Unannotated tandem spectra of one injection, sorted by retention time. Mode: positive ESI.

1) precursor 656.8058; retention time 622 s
m/z;RelativeIntensity
99.086;37
117.096;83
157.127;40
175.138;65
233.178;44
361.223;40
389.254;73
395.255;34
409.271;34
419.264;61
424.276;43
438.291;34
447.296;100
453.296;49
477.307;65
482.318;39
505.338;80
535.348;50
563.379;77
593.390;60
621.420;73
651.431;72

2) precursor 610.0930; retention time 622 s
m/z;RelativeIntensity
117.096;8
175.137;6
313.202;6
331.212;6
351.229;4
371.244;5
380.250;7
389.254;16
409.271;11
409.772;5
438.291;10
438.793;4
447.295;19
448.299;5
467.312;8
496.333;6
505.336;16
506.341;5
525.355;4
563.379;13
564.382;5
610.085;100

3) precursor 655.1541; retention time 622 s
m/z;RelativeIntensity
117.096;90
157.127;40
175.137;74
233.179;49
361.224;43
380.249;41
389.254;77
395.254;47
419.265;75
424.276;49
438.291;47
447.296;100
453.296;54
477.306;59
482.317;46
505.338;86
535.348;55
563.378;78
593.390;52
621.422;72
651.431;75
652.439;47

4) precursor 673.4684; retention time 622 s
m/z;RelativeIntensity
117.096;9
133.091;5
175.138;7
380.248;6
388.247;6
389.254;11
405.250;7
409.271;6
417.268;8
438.291;7
446.289;10
447.295;15
463.291;7
475.308;8
504.329;8
505.335;11
521.330;5
563.379;11
579.375;5
621.419;11
637.414;8
673.459;100

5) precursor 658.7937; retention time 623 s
m/z;RelativeIntensity
117.096;87
175.137;59
361.224;62
380.250;43
389.255;79
395.256;56
409.270;61
419.264;72
424.275;68
438.292;52
447.296;100
453.296;64
477.307;59
482.317;53
482.818;43
505.337;88
511.337;46
535.350;50
563.379;72
593.391;55
621.420;75
651.432;72

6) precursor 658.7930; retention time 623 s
m/z;RelativeIntensity
117.096;9
175.138;7
361.222;6
380.249;6
389.255;10
395.256;7
409.272;7
419.264;9
424.275;8
438.292;7
447.297;13
453.298;9
467.312;6
477.305;7
482.317;8
505.337;12
535.347;6
563.379;10
593.390;7
621.422;10
651.432;9
658.784;100

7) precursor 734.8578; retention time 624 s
m/z;RelativeIntensity
99.086;38
115.081;34
117.096;100
133.091;37
157.126;45
175.138;84
233.178;46
363.201;26
389.255;43
447.294;48
454.290;30
483.307;28
505.337;49
512.329;29
537.327;29
563.378;41
621.423;44
679.464;44
711.451;35
731.154;33
731.489;46
731.826;27

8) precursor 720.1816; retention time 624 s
m/z;RelativeIntensity
99.086;41
115.081;42
117.096;100
133.091;30
157.127;44
175.138;83
233.179;41
389.253;26
419.265;26
447.295;38
477.307;28
490.318;25
505.337;42
519.338;23
563.380;34
621.419;38
637.416;23
679.465;35
695.455;25
716.817;42
717.150;38
717.486;36

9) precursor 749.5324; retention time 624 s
m/z;RelativeIntensity
99.085;31
115.081;31
117.096;100
133.091;33
157.127;36
175.138;71
233.179;44
349.187;39
389.253;40
447.293;67
476.303;28
505.333;62
534.340;29
563.374;60
581.352;30
621.416;61
639.397;30
679.459;53
697.438;27
737.504;51
745.830;45
746.162;36

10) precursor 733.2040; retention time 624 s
m/z;RelativeIntensity
99.086;44
115.081;33
117.096;100
133.092;35
157.127;49
175.138;80
233.179;51
389.254;56
409.271;36
425.264;31
447.294;64
454.286;43
483.306;35
505.339;53
512.329;31
563.381;51
621.424;55
679.462;59
711.450;38
730.820;71
731.154;92
731.491;72

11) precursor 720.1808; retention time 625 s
m/z;RelativeIntensity
87.050;28
99.086;50
115.081;41
117.096;100
133.090;32
157.127;48
175.137;74
233.179;43
377.220;29
389.254;43
447.297;58
490.317;32
491.322;32
505.338;53
519.338;32
563.381;39
621.421;48
667.430;32
679.464;49
716.481;34
716.814;52
717.150;35

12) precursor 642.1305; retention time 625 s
m/z;RelativeIntensity
117.096;94
157.127;39
175.138;72
186.129;37
233.179;45
375.238;57
380.250;36
389.256;77
402.262;45
431.284;51
433.281;79
438.292;37
447.296;100
460.306;45
467.312;36
489.325;37
491.323;74
505.338;87
549.365;70
563.380;79
607.405;62
621.422;79

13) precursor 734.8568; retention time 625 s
m/z;RelativeIntensity
99.086;34
115.080;34
117.096;100
133.091;47
157.128;43
175.138;77
233.180;40
363.203;34
389.254;51
425.264;34
447.296;69
454.288;34
483.308;33
505.336;66
563.377;60
621.423;63
653.412;37
679.462;57
711.452;38
731.156;44
731.486;47
731.824;36

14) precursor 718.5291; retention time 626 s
m/z;RelativeIntensity
99.086;38
115.081;46
117.096;100
157.127;47
175.137;77
233.178;45
389.254;60
409.271;36
432.273;35
438.289;34
447.296;71
461.294;49
490.316;43
505.338;63
519.336;37
563.382;51
621.423;63
667.426;39
679.464;49
716.145;83
716.481;97
716.816;72

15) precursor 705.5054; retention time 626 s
m/z;RelativeIntensity
87.050;33
99.086;48
115.081;50
117.096;100
157.127;48
175.138;90
233.179;44
389.255;40
419.266;38
439.284;33
447.295;65
477.306;34
505.337;53
563.381;47
593.391;32
621.420;39
651.430;38
679.462;39
681.445;36
702.143;42
702.475;64
702.809;41

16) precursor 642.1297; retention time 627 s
m/z;RelativeIntensity
99.086;34
117.096;89
175.138;66
233.179;35
375.238;60
380.249;36
389.255;80
402.261;43
409.270;37
431.281;56
433.280;75
438.290;35
447.295;100
460.304;46
467.312;33
489.324;42
491.322;71
505.338;90
549.363;65
563.379;85
607.405;59
621.420;72

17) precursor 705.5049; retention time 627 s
m/z;RelativeIntensity
99.085;45
115.081;41
117.096;100
157.127;63
175.137;86
233.178;47
389.253;49
438.292;32
439.280;32
447.296;59
468.302;37
497.324;35
505.337;58
507.316;32
563.379;56
621.419;52
623.401;40
651.428;33
679.460;47
681.447;42
702.143;43
702.473;47

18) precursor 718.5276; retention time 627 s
m/z;RelativeIntensity
115.081;37
117.096;93
157.127;49
175.137;80
233.180;42
389.254;52
403.252;38
432.273;46
435.260;36
447.297;70
461.295;41
490.315;51
505.339;59
519.335;34
548.356;36
563.379;64
621.421;62
667.427;45
679.463;60
716.145;83
716.479;100
716.814;73

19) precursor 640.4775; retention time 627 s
m/z;RelativeIntensity
117.096;70
175.138;52
233.179;34
375.240;58
380.248;34
389.254;78
402.263;47
409.271;38
431.282;52
433.280;78
438.291;42
447.296;100
460.305;48
467.311;35
489.322;51
491.320;60
505.337;90
518.345;33
549.363;60
563.380;77
607.405;69
621.422;74

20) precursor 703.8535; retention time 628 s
m/z;RelativeIntensity
87.050;34
99.086;45
117.096;100
157.127;46
175.138;74
233.179;46
389.255;52
391.233;37
438.288;34
447.295;64
449.275;36
467.310;35
468.303;50
497.324;37
505.336;54
563.378;53
621.421;55
679.461;59
681.443;39
701.469;59
701.805;59
702.138;56

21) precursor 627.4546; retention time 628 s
m/z;RelativeIntensity
117.096;62
175.137;40
233.178;26
313.201;26
331.211;30
371.244;27
380.249;37
389.253;80
409.269;47
409.771;24
438.290;45
438.791;31
447.295;100
448.299;28
467.311;37
496.330;29
505.337;93
506.339;32
563.377;78
621.420;86
622.422;27
624.426;24

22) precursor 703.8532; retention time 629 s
m/z;RelativeIntensity
117.096;100
157.126;46
175.138;69
233.179;50
389.252;52
391.234;41
409.270;39
410.259;36
439.279;41
447.295;73
449.276;35
468.304;42
497.323;36
505.336;57
563.379;53
621.419;53
623.400;34
679.459;57
681.442;51
701.467;53
701.801;63
702.139;56

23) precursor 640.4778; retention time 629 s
m/z;RelativeIntensity
117.096;71
175.137;52
313.202;33
373.239;37
375.238;53
389.252;75
402.260;51
409.270;43
431.283;56
433.278;67
438.291;50
447.294;100
460.302;48
467.310;39
489.323;42
491.321;63
505.335;82
518.345;36
549.362;64
563.379;76
607.403;58
621.420;77

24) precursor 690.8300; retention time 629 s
m/z;RelativeIntensity
115.080;38
117.096;100
157.126;55
175.138;84
233.178;47
389.251;51
405.248;41
409.268;33
417.265;34
433.278;34
446.288;43
447.294;73
463.289;50
475.309;33
505.336;71
521.330;39
563.378;60
579.372;44
621.421;62
637.415;43
679.462;54
687.798;45

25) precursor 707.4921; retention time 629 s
m/z;RelativeIntensity
99.086;43
117.096;100
175.137;70
380.248;48
381.239;55
389.253;86
391.233;49
409.269;64
410.259;57
438.290;60
439.281;72
447.294;96
449.273;48
467.310;47
468.301;77
497.322;67
505.335;84
526.343;55
563.378;72
621.419;69
679.460;89
681.439;57

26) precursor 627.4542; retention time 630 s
m/z;RelativeIntensity
117.096;49
175.137;37
313.203;33
331.212;24
380.248;37
389.254;80
409.271;47
409.770;23
438.290;49
438.794;24
447.295;100
448.299;25
467.314;47
467.813;22
496.333;39
505.337;92
506.340;23
525.353;23
563.378;77
564.383;25
621.420;78
622.424;25

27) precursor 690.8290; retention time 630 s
m/z;RelativeIntensity
99.085;32
115.080;42
117.096;100
157.127;42
175.137;78
233.179;38
347.207;35
389.255;58
405.247;45
417.268;35
446.288;39
447.296;81
463.290;42
475.309;40
504.331;35
505.337;70
521.330;40
563.379;50
579.373;44
621.422;61
637.416;39
679.462;60

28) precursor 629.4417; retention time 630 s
m/z;RelativeIntensity
117.096;9
175.138;8
313.203;6
331.212;6
371.243;6
380.250;9
389.255;17
409.270;13
438.291;13
438.794;5
447.296;22
448.299;5
467.312;11
467.814;6
496.334;9
505.338;16
506.341;5
525.354;5
563.378;16
621.421;16
622.424;7
629.433;100

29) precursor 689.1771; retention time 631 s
m/z;RelativeIntensity
115.080;38
117.096;100
157.127;44
175.137;76
233.179;48
389.254;61
405.249;50
409.271;37
417.267;46
438.291;38
446.289;46
447.296;79
463.289;48
475.309;51
504.330;50
505.337;83
521.332;42
563.379;60
579.375;41
621.421;61
637.414;50
679.461;69

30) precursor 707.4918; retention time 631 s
m/z;RelativeIntensity
117.096;12
175.138;7
380.248;7
381.240;6
389.255;9
391.235;6
409.271;7
410.261;8
438.290;8
439.283;9
447.295;12
467.311;6
468.303;9
497.325;8
505.336;10
526.345;8
555.366;6
563.379;10
621.421;10
679.461;10
681.444;7
707.483;100

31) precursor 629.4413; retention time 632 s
m/z;RelativeIntensity
117.096;10
175.138;7
313.203;7
331.212;6
351.229;6
371.244;6
380.250;10
389.254;16
409.271;12
438.291;13
438.793;6
447.296;22
448.300;6
467.313;11
467.815;6
496.333;9
505.337;16
525.353;6
563.379;16
621.421;17
622.424;7
629.432;100

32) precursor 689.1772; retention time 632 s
m/z;RelativeIntensity
115.080;34
117.096;100
157.127;35
175.138;62
233.178;36
388.247;34
389.254;59
405.249;44
417.266;37
438.292;34
446.288;44
447.296;75
463.291;40
475.310;39
504.331;44
505.337;63
563.378;53
579.375;39
621.420;55
637.416;45
679.462;59
687.128;34

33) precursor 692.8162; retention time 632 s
m/z;RelativeIntensity
117.097;10
175.137;7
388.246;7
389.254;8
405.249;6
409.271;6
417.268;7
438.293;6
446.288;9
447.294;12
463.291;6
475.308;7
496.335;5
504.329;7
505.337;10
521.332;5
563.379;8
579.375;5
621.421;9
637.416;6
679.460;8
692.806;100

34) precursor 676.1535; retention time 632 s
m/z;RelativeIntensity
115.081;46
117.096;91
157.127;61
175.138;82
233.178;48
361.224;48
389.255;73
395.255;49
409.270;54
419.265;86
424.276;58
447.295;98
453.296;54
477.305;66
482.319;52
505.337;100
535.348;62
563.378;65
593.389;68
621.420;74
651.435;63
673.126;61

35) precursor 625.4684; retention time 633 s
m/z;RelativeIntensity
117.096;49
175.137;40
233.178;25
313.203;33
331.213;34
351.229;26
371.245;27
380.250;40
389.254;83
409.271;53
409.774;25
438.292;59
438.793;25
447.296;100
467.312;43
467.814;28
496.333;34
505.338;86
506.341;27
563.379;80
621.421;84
622.425;30

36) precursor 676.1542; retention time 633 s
m/z;RelativeIntensity
99.086;42
117.096;100
157.126;43
175.138;75
186.129;36
233.179;42
361.224;42
389.254;66
395.255;41
409.270;40
419.266;67
424.276;52
447.294;89
453.298;49
477.305;62
482.317;44
505.338;83
535.349;51
563.379;71
593.390;56
621.422;73
651.433;66

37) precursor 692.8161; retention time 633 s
m/z;RelativeIntensity
99.086;5
117.096;9
175.137;6
380.250;6
388.248;7
389.254;11
405.248;7
409.271;6
417.268;9
438.292;7
446.289;8
447.296;12
463.290;6
467.312;6
475.310;8
504.331;8
505.338;11
563.380;10
621.421;8
637.416;6
679.464;10
692.807;100

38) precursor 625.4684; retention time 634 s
m/z;RelativeIntensity
117.096;47
175.137;36
186.129;26
313.203;26
331.212;29
380.250;38
389.254;82
409.270;52
409.772;26
438.292;55
438.793;30
447.296;100
448.298;26
467.312;48
467.814;29
496.333;35
505.337;92
525.355;25
563.378;74
564.383;25
621.420;86
622.425;30

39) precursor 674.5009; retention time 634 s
m/z;RelativeIntensity
117.096;100
157.127;49
175.138;77
233.179;52
361.223;51
389.255;85
395.256;56
409.270;54
419.265;62
424.275;65
438.291;59
447.297;92
453.298;67
477.305;70
482.317;48
505.337;88
511.337;53
535.348;55
563.380;74
593.389;62
621.421;76
651.432;72

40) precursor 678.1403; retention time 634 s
m/z;RelativeIntensity
117.096;10
175.138;7
380.250;6
389.254;9
395.256;8
409.271;8
419.265;11
424.276;8
438.291;8
447.297;12
453.298;9
467.312;6
477.307;8
482.318;9
505.337;11
511.339;7
535.348;6
563.379;9
593.390;6
621.423;9
651.430;8
678.131;100

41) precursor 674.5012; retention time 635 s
m/z;RelativeIntensity
117.096;100
157.127;38
175.137;71
361.224;41
380.250;40
389.254;68
395.254;44
409.271;52
419.264;61
424.276;54
438.292;47
447.295;80
453.297;60
477.307;60
482.317;48
505.337;74
511.339;39
535.347;51
563.379;75
593.390;51
621.420;74
651.432;70

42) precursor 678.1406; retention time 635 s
m/z;RelativeIntensity
117.096;9
175.138;7
380.250;6
389.254;9
395.256;7
409.269;8
419.264;8
424.276;11
438.291;7
447.295;12
453.297;9
467.312;6
477.306;6
482.318;7
505.337;11
511.339;7
535.347;6
563.379;7
593.391;7
621.421;9
651.433;9
678.131;100

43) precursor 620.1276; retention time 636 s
m/z;RelativeIntensity
99.086;18
108.091;20
115.081;18
117.096;58
175.138;39
233.179;28
313.203;26
331.213;19
351.229;25
371.246;23
380.250;35
389.254;75
409.273;45
438.291;48
447.297;100
448.299;27
467.312;43
467.816;19
496.332;31
505.337;74
525.352;18
563.378;64

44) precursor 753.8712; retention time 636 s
m/z;RelativeIntensity
87.050;34
99.086;42
115.080;38
117.096;100
133.091;38
157.128;51
173.103;31
175.138;91
186.128;29
233.180;53
389.253;31
425.269;30
447.293;47
454.286;34
505.337;50
563.380;42
621.422;38
679.461;43
737.505;39
750.169;36
750.505;42
750.837;48

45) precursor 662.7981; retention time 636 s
m/z;RelativeIntensity
99.085;37
115.080;38
117.096;94
175.137;58
233.179;37
375.240;42
389.253;80
402.260;56
409.268;53
431.282;61
433.278;74
438.289;47
447.294;100
460.303;46
467.307;47
489.323;45
491.320;63
505.336;92
549.361;52
563.376;65
607.402;55
621.420;80

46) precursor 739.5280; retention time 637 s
m/z;RelativeIntensity
99.085;47
115.081;40
117.096;100
133.091;36
157.127;56
175.137;76
186.128;29
233.179;66
389.253;34
447.295;42
461.293;28
505.336;36
563.378;50
621.418;34
667.424;27
679.460;39
725.469;32
735.821;37
736.162;37
736.499;51
736.829;27
737.502;35

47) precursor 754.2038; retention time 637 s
m/z;RelativeIntensity
87.050;31
99.085;52
115.080;42
117.096;100
133.091;40
157.127;43
175.137;89
233.178;51
389.254;42
425.266;31
447.294;51
483.305;32
505.336;52
512.328;31
563.380;48
621.419;52
653.409;30
679.461;50
711.452;43
737.504;52
750.502;36
750.837;37

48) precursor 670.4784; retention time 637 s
m/z;RelativeIntensity
87.050;34
99.086;42
108.091;25
115.080;41
117.096;100
157.126;43
175.137;93
233.179;41
361.224;34
389.254;52
419.264;46
424.276;25
433.280;31
447.296;58
453.296;32
477.306;54
505.336;68
535.346;46
563.378;57
593.388;43
621.416;42
651.430;48

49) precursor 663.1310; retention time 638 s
m/z;RelativeIntensity
115.080;39
117.096;100
175.137;47
375.236;58
380.249;56
389.252;91
402.261;59
409.268;62
431.281;64
433.278;91
438.288;55
447.293;98
460.302;73
467.309;45
489.323;58
491.319;63
505.334;89
518.343;44
549.361;62
563.377;76
607.401;64
621.418;83

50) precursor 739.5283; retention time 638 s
m/z;RelativeIntensity
99.085;29
115.080;35
117.096;100
157.126;41
175.136;72
233.178;50
389.253;41
432.271;35
447.291;40
461.291;30
490.312;33
505.336;45
519.333;31
563.375;38
621.417;41
667.421;31
679.460;41
725.464;39
735.822;37
736.156;45
736.493;36
737.498;59

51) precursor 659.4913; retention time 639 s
m/z;RelativeIntensity
117.095;87
175.136;75
233.178;42
373.238;43
375.236;60
380.246;44
389.252;90
402.260;51
409.268;50
431.280;70
433.278;85
438.288;55
447.293;100
460.303;64
467.308;40
489.320;52
491.319;81
505.334;90
549.359;60
563.376;73
607.402;69
621.417;75

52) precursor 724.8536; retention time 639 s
m/z;RelativeIntensity
87.050;37
99.085;56
117.096;100
157.125;62
175.136;96
186.128;32
233.178;54
389.253;40
405.246;31
447.292;49
453.295;32
468.300;36
477.306;42
505.336;52
563.374;45
565.358;32
621.415;40
651.426;33
679.459;49
709.467;45
721.483;58
721.818;55

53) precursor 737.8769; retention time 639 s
m/z;RelativeIntensity
99.085;56
117.095;100
133.091;52
157.126;68
175.136;100
233.178;58
389.252;58
403.249;60
409.270;54
432.270;56
447.292;70
461.291;53
490.313;56
505.335;56
519.332;53
563.375;63
621.415;68
679.459;75
725.464;57
735.489;93
735.824;90
736.158;73

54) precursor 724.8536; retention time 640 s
m/z;RelativeIntensity
99.085;38
115.080;35
117.096;100
157.126;39
175.137;82
186.128;29
233.178;44
389.253;43
439.280;28
447.294;52
449.273;29
463.290;28
468.300;34
505.336;49
507.316;33
526.345;31
563.376;37
621.421;43
623.401;29
679.462;43
681.444;33
721.487;33

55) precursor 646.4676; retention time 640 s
m/z;RelativeIntensity
117.096;60
157.126;27
175.137;43
233.179;30
351.230;29
380.249;42
389.254;76
409.270;57
438.289;53
438.793;29
447.295;100
467.310;54
467.813;27
496.331;35
505.338;88
563.378;90
564.382;28
621.420;74
622.422;27
643.438;50
643.774;48
644.105;27

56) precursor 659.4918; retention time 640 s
m/z;RelativeIntensity
117.096;98
157.126;41
175.137;88
233.179;44
375.239;56
380.249;54
389.253;82
402.262;68
409.271;60
431.282;82
433.280;100
438.293;56
447.295;100
460.303;72
467.312;54
489.323;49
491.321;91
505.337;91
549.361;80
563.378;87
607.406;77
621.420;88

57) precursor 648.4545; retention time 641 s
m/z;RelativeIntensity
117.096;64
175.137;41
233.179;33
313.201;35
351.227;33
371.242;35
380.250;56
389.254;80
409.270;67
409.773;33
438.290;65
438.792;33
447.295;100
467.312;60
467.815;28
496.333;46
496.835;28
505.337;93
525.352;35
563.378;90
621.420;84
622.424;28

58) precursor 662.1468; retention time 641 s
m/z;RelativeIntensity
117.096;83
157.127;38
175.137;57
373.241;40
375.238;65
389.253;72
402.263;54
409.269;51
431.284;57
433.278;84
438.292;49
447.294;100
460.305;62
467.312;47
489.324;42
491.321;78
496.333;37
505.336;86
549.361;66
563.378;78
607.404;66
621.419;79

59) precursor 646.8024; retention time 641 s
m/z;RelativeIntensity
117.096;60
157.126;24
175.138;38
186.129;28
233.180;26
313.203;26
331.213;30
371.245;27
380.250;38
389.254;72
409.270;51
438.291;51
438.794;28
447.296;100
467.315;45
467.816;27
496.333;38
505.337;93
563.379;82
564.384;29
621.422;88
622.422;26

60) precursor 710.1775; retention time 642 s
m/z;RelativeIntensity
99.086;38
115.081;36
117.096;100
157.128;43
175.137;92
186.129;35
233.179;50
389.254;44
405.250;39
431.281;33
446.288;36
447.296;49
463.292;39
475.309;36
505.338;56
521.331;36
563.378;51
621.419;48
637.417;34
679.461;39
695.457;52
707.148;47

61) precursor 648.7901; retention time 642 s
m/z;RelativeIntensity
117.096;10
175.137;7
313.203;6
331.214;6
351.229;6
380.249;10
389.255;16
409.271;14
409.772;6
438.293;16
438.794;8
447.296;21
448.300;6
467.313;13
467.815;5
496.334;10
505.337;18
525.354;7
563.379;15
621.421;17
622.425;8
648.781;100

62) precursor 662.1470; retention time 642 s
m/z;RelativeIntensity
117.096;85
157.127;35
175.138;61
373.242;37
375.239;53
380.249;43
389.254;73
402.262;52
409.270;50
431.282;64
433.280;82
438.291;55
447.295;100
460.304;59
467.312;44
489.324;46
491.322;72
505.338;79
549.362;65
563.379;81
607.407;66
621.420;76

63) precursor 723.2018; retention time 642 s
m/z;RelativeIntensity
99.086;45
117.096;100
157.127;50
175.137;82
233.179;48
389.255;51
410.261;44
438.292;43
439.281;51
447.296;65
468.304;60
497.323;52
505.337;67
526.344;43
563.377;51
621.420;55
623.400;43
679.464;69
681.443;51
720.818;41
721.151;56
721.484;54

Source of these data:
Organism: Mus musculus
Instrument: impact
Extract: 50% methanol
Method: LC-MS C18 positive ESI, maXis Impact
Infection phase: post
Health: Chagas disease (infected)
Material: feces
Treatment: Trypanosoma cruzi infection (CL+Luc)
Time: day 28 post-infection
Latitude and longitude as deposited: 32.84 N, 117.26 W
Repository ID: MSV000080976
